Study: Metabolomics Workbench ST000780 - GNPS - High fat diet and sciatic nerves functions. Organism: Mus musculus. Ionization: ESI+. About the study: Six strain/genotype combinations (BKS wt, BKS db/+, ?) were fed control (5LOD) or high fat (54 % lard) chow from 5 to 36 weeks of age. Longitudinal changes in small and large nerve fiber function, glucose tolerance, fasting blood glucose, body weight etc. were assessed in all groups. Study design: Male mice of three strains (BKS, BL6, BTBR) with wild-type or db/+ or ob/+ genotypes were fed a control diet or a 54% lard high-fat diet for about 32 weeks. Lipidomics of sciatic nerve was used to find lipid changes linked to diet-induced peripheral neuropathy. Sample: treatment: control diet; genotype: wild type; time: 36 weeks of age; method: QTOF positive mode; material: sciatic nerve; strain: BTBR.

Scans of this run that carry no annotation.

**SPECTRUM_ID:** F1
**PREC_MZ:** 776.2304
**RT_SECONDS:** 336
Peak	peak_mz	I(rel)
1	73.0470	9
2	147.0661	12
3	207.0322	21
4	221.0844	11
5	223.0645	62
6	266.9980	68
7	281.0497	186
8	297.0815	65
9	299.0598	11
10	341.0173	159
11	355.0697	417
12	371.1005	431
13	389.1103	33
14	415.0314	21
15	415.0507	14
16	429.0883	195
17	445.1185	216
18	503.1061	126
19	519.1368	55
20	589.5198	21
21	590.5164	25
22	591.5225	41
23	741.1954	148
24	776.2324	999
//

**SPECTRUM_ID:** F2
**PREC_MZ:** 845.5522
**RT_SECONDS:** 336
Peak	peak_mz	I(rel)
1	184.0730	409
2	208.0052	48
3	431.3608	155
4	531.5304	61
5	549.5445	139
6	552.2521	47
7	585.5261	999
8	587.5448	48
9	608.4597	65
10	651.5039	84
11	660.6007	586
12	705.5292	88
13	710.5730	53
14	711.6005	429
15	712.5879	106
16	713.6037	338
17	729.5940	107
18	729.6143	83
19	730.6274	36
20	731.6082	36
21	765.5130	37
22	785.4528	93
23	787.6157	37
24	811.5619	451
25	811.6033	38
26	828.6116	38
27	828.6685	38
28	828.7376	76
//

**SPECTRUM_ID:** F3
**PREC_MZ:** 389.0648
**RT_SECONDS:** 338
Peak	peak_mz	I(rel)
1	116.9681	279
2	134.9780	43
3	195.0363	999
4	371.0544	200
5	389.0638	67
//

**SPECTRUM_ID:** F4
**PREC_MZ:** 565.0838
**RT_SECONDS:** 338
Peak	peak_mz	I(rel)
1	116.9680	35
2	195.0372	281
3	268.9481	29
4	295.0065	20
5	310.9927	46
6	329.0058	130
7	353.0457	49
8	371.0543	999
9	565.0840	81
//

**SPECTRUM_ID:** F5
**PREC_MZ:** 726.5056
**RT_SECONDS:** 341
Peak	peak_mz	I(rel)
1	146.9796	33
2	219.2013	6
3	476.3380	17
4	521.4567	54
5	543.4340	112
6	667.4277	153
7	667.4611	22
8	726.5001	999
//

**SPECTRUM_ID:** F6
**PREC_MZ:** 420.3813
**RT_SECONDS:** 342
Peak	peak_mz	I(rel)
1	59.0331	12
2	85.1014	14
3	125.1343	11
4	127.1465	17
5	137.1328	12
6	149.0240	77
7	195.0379	11
8	214.9507	15
9	224.9467	15
10	255.9930	32
11	256.9807	32
12	281.0150	105
13	283.0043	17
14	284.9695	34
15	297.0085	39
16	313.0030	251
17	322.9936	137
18	325.0416	215
19	343.0481	47
20	367.3319	39
21	385.2270	39
22	385.2963	20
23	385.3309	30
24	385.3512	99
25	403.1324	10
26	403.3354	78
27	403.3861	20
28	420.3806	999
//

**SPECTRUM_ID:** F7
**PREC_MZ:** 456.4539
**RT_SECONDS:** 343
Peak	peak_mz	I(rel)
1	59.0625	848
2	59.0703	159
3	199.1429	42
4	232.9848	765
5	292.0171	76
6	314.9842	209
7	344.9395	164
8	344.9590	110
9	358.9524	224
10	368.2988	170
11	398.3225	118
12	438.3887	185
13	439.3614	62
14	439.4102	247
15	456.4492	999
//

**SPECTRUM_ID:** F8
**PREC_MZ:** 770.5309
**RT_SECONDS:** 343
Peak	peak_mz	I(rel)
1	155.0039	14
2	184.0753	21
3	247.2410	14
4	265.2522	23
5	288.2685	24
6	334.2731	131
7	339.2881	573
8	352.2714	40
9	386.1971	23
10	419.2513	29
11	432.2369	116
12	585.5160	133
13	585.5369	73
14	590.5499	56
15	627.5299	54
16	735.5762	23
17	752.5903	16
18	756.5486	16
19	770.5281	999
//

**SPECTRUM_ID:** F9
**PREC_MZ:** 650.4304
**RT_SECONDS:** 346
Peak	peak_mz	I(rel)
1	100.1127	132
2	123.1290	20
3	351.2081	34
4	351.2243	86
5	551.3300	115
6	633.4691	204
7	633.4984	31
8	650.4300	999
//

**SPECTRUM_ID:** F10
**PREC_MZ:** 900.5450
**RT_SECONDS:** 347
Peak	peak_mz	I(rel)
1	184.0714	17
2	531.2275	31
3	601.5182	35
4	603.5493	25
5	643.4698	17
6	695.4949	18
7	706.5321	85
8	717.4859	204
9	726.5024	18
10	803.6174	79
11	824.6622	15
12	841.4547	49
13	841.4788	136
14	856.4025	45
15	883.5577	15
16	900.5541	999
//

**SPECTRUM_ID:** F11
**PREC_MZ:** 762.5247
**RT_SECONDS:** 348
Peak	peak_mz	I(rel)
1	184.0726	26
2	577.5178	999
3	621.4875	210
4	704.5222	28
5	762.5239	586
//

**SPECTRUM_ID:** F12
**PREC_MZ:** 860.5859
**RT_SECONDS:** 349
Peak	peak_mz	I(rel)
1	184.0747	159
2	207.9978	282
3	262.0502	212
4	262.2563	86
5	263.0506	100
6	264.0511	136
7	264.2693	96
8	308.3046	166
9	518.2283	82
10	546.2507	118
11	582.5729	83
12	600.5703	335
13	618.5849	107
14	653.5425	206
15	675.5331	999
16	675.6268	333
17	692.5287	246
18	713.4393	292
19	719.5032	81
20	762.6180	950
21	762.6494	177
22	773.4973	144
23	780.6287	390
24	800.4370	94
25	800.4763	415
26	802.5848	175
27	802.6180	204
28	843.6649	109
//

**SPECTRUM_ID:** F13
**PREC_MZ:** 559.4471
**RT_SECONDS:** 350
Peak	peak_mz	I(rel)
1	59.0631	748
2	195.0349	158
3	559.4526	999
//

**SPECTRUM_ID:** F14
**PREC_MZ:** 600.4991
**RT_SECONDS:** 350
Peak	peak_mz	I(rel)
1	76.0224	17
2	100.1119	212
3	155.1020	17
4	177.1052	18
5	195.0260	14
6	299.1856	35
7	299.2249	41
8	313.2678	45
9	313.2761	24
10	314.2744	54
11	315.2652	24
12	327.2141	71
13	341.2825	19
14	341.3118	72
15	344.2413	73
16	355.2795	26
17	360.2488	19
18	411.3493	110
19	411.3668	21
20	439.3398	14
21	467.3755	66
22	495.3770	23
23	495.3941	60
24	495.4148	30
25	565.4775	240
26	583.3309	41
27	583.5065	41
28	600.4947	999
//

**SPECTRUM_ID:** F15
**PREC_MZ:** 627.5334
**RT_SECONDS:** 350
Peak	peak_mz	I(rel)
1	149.0735	7
2	203.1791	12
3	267.2731	7
4	269.2272	7
5	341.3053	129
6	378.3750	5
7	395.3182	7
8	420.3836	17
9	497.4132	127
10	609.4631	48
11	625.5133	7
12	627.5338	999
//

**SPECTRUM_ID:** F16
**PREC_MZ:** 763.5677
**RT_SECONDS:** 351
Peak	peak_mz	I(rel)
1	184.0728	23
2	577.5177	129
3	578.5212	999
4	621.4828	20
5	622.4904	269
6	705.5247	33
//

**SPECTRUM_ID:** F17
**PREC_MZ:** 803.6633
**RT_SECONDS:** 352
Peak	peak_mz	I(rel)
1	184.0732	256
2	185.0751	9
3	265.2506	9
4	273.0208	6
5	339.2910	14
6	352.2867	22
7	352.3056	9
8	575.5071	7
9	591.4649	9
10	603.5302	160
11	604.5381	53
12	606.5484	9
13	608.4652	17
14	609.4684	72
15	619.4742	12
16	620.4573	10
17	620.4735	51
18	620.5288	8
19	688.6317	9
20	704.5179	18
21	744.4521	48
22	744.4988	8
23	745.5841	26
24	768.5902	10
25	780.5546	8
26	785.6607	10
27	786.6248	10
28	803.6579	999
//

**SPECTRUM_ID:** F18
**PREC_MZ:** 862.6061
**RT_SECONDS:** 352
Peak	peak_mz	I(rel)
1	184.0730	32
2	520.5089	29
3	677.5497	999
4	804.5561	271
5	844.6143	30
//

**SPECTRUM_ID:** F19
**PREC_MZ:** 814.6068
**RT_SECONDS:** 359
Peak	peak_mz	I(rel)
1	184.0726	113
2	341.3040	26
3	342.3070	32
4	627.5324	85
5	628.5367	108
6	629.5429	999
7	756.5505	683
//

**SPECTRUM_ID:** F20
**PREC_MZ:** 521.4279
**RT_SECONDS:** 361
Peak	peak_mz	I(rel)
1	125.1287	28
2	139.0777	98
3	149.1313	20
4	165.0887	27
5	289.2899	78
6	307.2971	100
7	307.3172	25
8	417.3734	68
9	427.3744	38
10	429.3673	95
11	445.3666	999
12	485.4136	23
13	486.3818	30
14	521.4291	35
//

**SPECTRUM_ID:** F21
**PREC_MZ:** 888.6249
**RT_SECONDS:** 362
Peak	peak_mz	I(rel)
1	184.0726	117
2	546.5256	29
3	591.5239	21
4	603.5182	29
5	604.5402	105
6	611.5370	35
7	611.5611	30
8	628.5296	62
9	652.5245	34
10	652.5521	22
11	685.5980	43
12	703.5658	999
13	703.6394	70
14	703.6688	45
15	726.5828	29
16	741.4724	38
17	788.5159	22
18	789.5361	50
19	789.5656	32
20	791.6102	36
21	808.6423	25
22	828.4678	42
23	828.4962	60
24	830.5698	811
25	870.6115	45
//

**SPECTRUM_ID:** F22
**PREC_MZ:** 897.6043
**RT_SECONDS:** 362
Peak	peak_mz	I(rel)
1	184.0735	169
2	703.5744	999
3	897.6033	276
//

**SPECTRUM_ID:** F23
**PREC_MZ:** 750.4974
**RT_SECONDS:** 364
Peak	peak_mz	I(rel)
1	184.0737	535
2	185.0747	49
3	495.2827	31
4	563.5367	32
5	565.5461	136
6	577.5191	999
7	609.4883	990
8	624.5027	81
9	733.5475	80
//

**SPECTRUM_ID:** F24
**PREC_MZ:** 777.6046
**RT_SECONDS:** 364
Peak	peak_mz	I(rel)
1	184.0735	26
2	591.5339	107
3	592.5375	999
//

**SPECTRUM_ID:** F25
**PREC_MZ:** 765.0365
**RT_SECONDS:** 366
Peak	peak_mz	I(rel)
1	184.0733	46
2	337.2739	94
3	603.5329	90
4	623.5013	999
5	624.5069	259
6	706.5368	131
7	765.0313	200
//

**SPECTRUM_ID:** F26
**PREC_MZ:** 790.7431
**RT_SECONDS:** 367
Peak	peak_mz	I(rel)
1	184.0733	23
2	369.3518	999
3	386.3765	22
4	404.3887	320
5	603.5342	50
6	604.5341	76
7	605.5435	537
8	649.5156	24
//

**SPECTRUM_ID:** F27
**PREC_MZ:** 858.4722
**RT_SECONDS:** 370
Peak	peak_mz	I(rel)
1	119.0847	31
2	184.0729	216
3	207.9996	54
4	313.2754	50
5	314.2806	34
6	380.2481	28
7	427.2492	143
8	555.3054	29
9	559.2603	36
10	564.5512	87
11	573.3118	219
12	581.5394	31
13	581.5618	28
14	582.5511	86
15	582.5785	35
16	651.5463	46
17	673.4811	33
18	673.5096	29
19	673.5838	114
20	673.6243	21
21	707.3800	177
22	707.4137	31
23	761.6365	165
24	771.4972	21
25	778.6147	999
26	798.5468	69
27	841.4542	115
28	841.5992	138
//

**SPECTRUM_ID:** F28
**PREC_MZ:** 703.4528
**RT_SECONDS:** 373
Peak	peak_mz	I(rel)
1	184.0734	999
2	577.5170	25
3	685.5648	58
4	703.4501	319
//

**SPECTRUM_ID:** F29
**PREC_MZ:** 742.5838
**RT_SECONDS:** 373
Peak	peak_mz	I(rel)
1	184.0712	44
2	250.2547	27
3	262.2523	216
4	300.2898	27
5	532.5060	70
6	544.5070	328
7	546.5201	30
8	562.5170	365
9	580.5301	44
10	599.4993	27
11	600.5039	53
12	601.5085	408
13	627.5279	47
14	724.5676	999
15	728.5188	41
16	729.5170	22
//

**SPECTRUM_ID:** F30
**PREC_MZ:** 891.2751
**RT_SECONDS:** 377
Peak	peak_mz	I(rel)
1	59.0629	69
2	184.0743	29
3	265.2677	31
4	611.5964	29
5	613.5522	103
6	614.5619	271
7	628.5950	33
8	629.6072	59
9	630.6188	52
10	705.5752	92
11	705.5989	38
12	706.5842	397
13	733.5530	37
14	791.6503	171
15	791.6857	54
16	792.6562	199
17	793.6662	168
18	809.6800	39
19	810.6746	56
20	811.6703	31
21	811.6970	31
22	831.5298	175
23	832.5931	62
24	833.5786	140
25	833.6121	74
26	873.5916	56
27	874.5842	144
28	891.2761	999
//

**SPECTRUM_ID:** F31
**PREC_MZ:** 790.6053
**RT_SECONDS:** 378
Peak	peak_mz	I(rel)
1	184.0735	103
2	605.5477	999
3	732.5518	584
//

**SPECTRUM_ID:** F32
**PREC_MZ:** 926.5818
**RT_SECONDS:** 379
Peak	peak_mz	I(rel)
1	184.0732	110
2	732.5516	999
3	926.5811	212
//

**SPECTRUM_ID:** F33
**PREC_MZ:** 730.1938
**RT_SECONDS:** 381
Peak	peak_mz	I(rel)
1	125.0010	23
2	184.0730	999
3	185.0753	96
4	262.2606	23
5	264.2632	30
6	308.2952	144
7	310.3110	27
8	532.5100	31
9	550.5168	52
10	589.5185	39
11	604.5317	31
12	711.5908	44
13	712.5648	125
//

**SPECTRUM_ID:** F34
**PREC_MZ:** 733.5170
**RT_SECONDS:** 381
Peak	peak_mz	I(rel)
1	86.0983	27
2	125.0006	63
3	184.0735	999
4	185.0764	398
5	731.1990	99
//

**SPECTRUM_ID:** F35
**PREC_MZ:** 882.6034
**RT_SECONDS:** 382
Peak	peak_mz	I(rel)
1	184.0728	138
2	605.5488	128
3	623.6104	15
4	782.5720	20
5	783.5707	127
6	785.6667	12
7	865.5953	26
8	882.5957	999
//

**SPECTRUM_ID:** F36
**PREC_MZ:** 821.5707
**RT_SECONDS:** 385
Peak	peak_mz	I(rel)
1	120.0219	97
2	184.0741	97
3	305.2873	16
4	339.2933	20
5	340.2961	27
6	385.2797	21
7	386.2768	23
8	480.3124	30
9	481.3059	26
10	538.2688	124
11	587.5360	159
12	605.5479	23
13	623.5056	57
14	632.5745	17
15	634.5572	22
16	636.5753	43
17	638.4809	17
18	678.5563	30
19	680.5705	18
20	729.5619	16
21	734.5635	68
22	734.6085	18
23	739.5760	20
24	762.4528	65
25	762.6066	21
26	763.6016	257
27	804.5314	161
28	821.5618	999
//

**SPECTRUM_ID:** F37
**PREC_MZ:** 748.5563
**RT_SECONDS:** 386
Peak	peak_mz	I(rel)
1	133.1014	20
2	184.0739	54
3	203.1813	47
4	269.2283	36
5	290.2857	30
6	330.2791	22
7	359.2592	36
8	361.2749	999
9	388.2623	632
10	390.2765	23
11	462.2976	29
12	484.2827	82
13	605.5421	52
14	607.5081	475
15	730.5150	48
16	746.1442	22
//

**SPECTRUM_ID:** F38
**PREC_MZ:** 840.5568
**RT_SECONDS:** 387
Peak	peak_mz	I(rel)
1	184.0746	130
2	655.5659	328
3	699.5352	375
4	782.5688	999
5	840.5645	494
//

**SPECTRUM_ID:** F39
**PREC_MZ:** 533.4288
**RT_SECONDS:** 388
Peak	peak_mz	I(rel)
1	59.0627	695
2	59.9416	19
3	436.3730	79
4	533.4305	999
//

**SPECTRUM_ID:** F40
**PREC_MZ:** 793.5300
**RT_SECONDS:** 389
Peak	peak_mz	I(rel)
1	184.0732	90
2	353.2924	20
3	605.5462	42
4	606.5556	320
5	607.5552	275
6	608.5581	999
7	650.5193	80
8	651.5064	24
9	651.5284	81
10	652.5293	582
11	721.4845	32
12	734.5731	25
13	735.5670	130
14	758.5516	32
15	759.5668	30
16	760.5729	26
17	782.5721	43
//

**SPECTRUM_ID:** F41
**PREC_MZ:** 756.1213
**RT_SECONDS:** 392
Peak	peak_mz	I(rel)
1	146.9811	82
2	184.0728	999
3	262.2474	99
4	550.4900	66
5	558.5248	223
6	571.4552	65
7	572.4615	189
8	573.4732	133
9	575.5166	45
10	576.5319	235
11	601.5051	81
12	603.5298	139
13	614.5224	135
14	696.4677	327
15	697.4566	227
16	721.4585	76
17	731.5964	51
18	732.5610	188
19	733.5327	51
20	734.5480	134
21	735.5533	45
22	735.5857	51
23	738.5834	712
24	747.4572	52
25	747.5652	116
26	753.5768	91
27	754.5137	65
28	754.5583	91
//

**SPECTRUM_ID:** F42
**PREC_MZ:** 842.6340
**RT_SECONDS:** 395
Peak	peak_mz	I(rel)
1	184.0738	118
2	657.5812	303
3	784.5845	999
//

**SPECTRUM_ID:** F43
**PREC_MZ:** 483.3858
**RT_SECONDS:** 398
Peak	peak_mz	I(rel)
1	99.0300	54
2	117.0352	216
3	195.0320	51
4	199.1090	13
5	283.1551	91
6	284.1826	46
7	409.3546	156
8	409.3749	37
9	466.3818	29
10	466.3970	39
11	481.8496	60
12	483.3904	999
//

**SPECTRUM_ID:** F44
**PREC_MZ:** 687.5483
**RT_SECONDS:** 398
Peak	peak_mz	I(rel)
1	58.8927	6
2	59.0627	69
3	89.0608	8
4	133.0891	9
5	149.0795	7
6	279.2725	7
7	285.2309	7
8	285.2476	7
9	310.2455	7
10	311.2481	7
11	311.2621	52
12	364.2525	40
13	422.3896	20
14	499.3963	9
15	499.4241	232
16	538.4791	18
17	546.4767	9
18	611.4762	105
19	629.4811	93
20	678.9205	8
21	687.5413	999
//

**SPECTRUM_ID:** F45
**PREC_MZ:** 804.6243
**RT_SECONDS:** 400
Peak	peak_mz	I(rel)
1	184.0732	147
2	619.5654	54
3	746.5691	999
4	804.6208	197
//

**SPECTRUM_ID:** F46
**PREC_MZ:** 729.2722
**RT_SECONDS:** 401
Peak	peak_mz	I(rel)
1	184.0753	999
2	252.2750	155
3	264.2675	138
4	264.2864	53
5	282.2808	102
6	339.2853	22
7	340.2951	60
8	391.3006	48
9	500.4340	27
10	546.4717	85
11	547.5154	256
12	549.5464	219
13	566.5541	174
14	566.5791	58
15	567.5430	377
16	567.5605	193
17	588.5040	177
18	612.4996	211
19	670.4422	126
20	711.5692	54
21	711.5966	65
22	726.4750	98
//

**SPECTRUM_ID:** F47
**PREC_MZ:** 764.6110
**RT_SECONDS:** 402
Peak	peak_mz	I(rel)
1	184.0734	202
2	385.2699	10
3	601.5237	5
4	623.4999	98
5	706.5313	139
6	721.4645	6
7	721.4968	6
8	729.5905	19
9	747.5934	11
10	764.6099	999
//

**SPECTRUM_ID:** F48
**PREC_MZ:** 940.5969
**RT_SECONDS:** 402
Peak	peak_mz	I(rel)
1	184.0733	102
2	746.5676	999
3	808.6631	24
4	940.5988	288
//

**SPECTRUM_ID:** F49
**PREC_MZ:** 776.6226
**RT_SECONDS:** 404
Peak	peak_mz	I(rel)
1	184.0736	226
2	385.2724	168
3	386.2771	297
4	387.2805	206
5	390.2770	91
6	391.2799	136
7	392.2834	68
8	510.2911	22
9	591.5695	89
10	634.5276	26
11	635.5283	183
12	718.5737	999
13	758.5391	24
//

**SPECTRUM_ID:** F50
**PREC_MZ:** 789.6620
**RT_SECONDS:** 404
Peak	peak_mz	I(rel)
1	184.0731	281
2	604.5376	108
3	731.6051	999
4	754.6140	31
5	772.6190	28
//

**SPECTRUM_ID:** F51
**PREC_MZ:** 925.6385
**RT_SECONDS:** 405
Peak	peak_mz	I(rel)
1	184.0734	97
2	264.2691	29
3	355.0699	37
4	356.0709	26
5	371.1025	28
6	429.0900	23
7	430.0900	22
8	613.6099	50
9	630.6164	35
10	631.6202	157
11	649.6307	40
12	731.6050	546
13	792.6702	48
14	793.6735	999
15	810.6710	30
16	811.6841	385
17	873.6326	26
18	891.6408	746
19	908.6624	42
20	925.6359	107
//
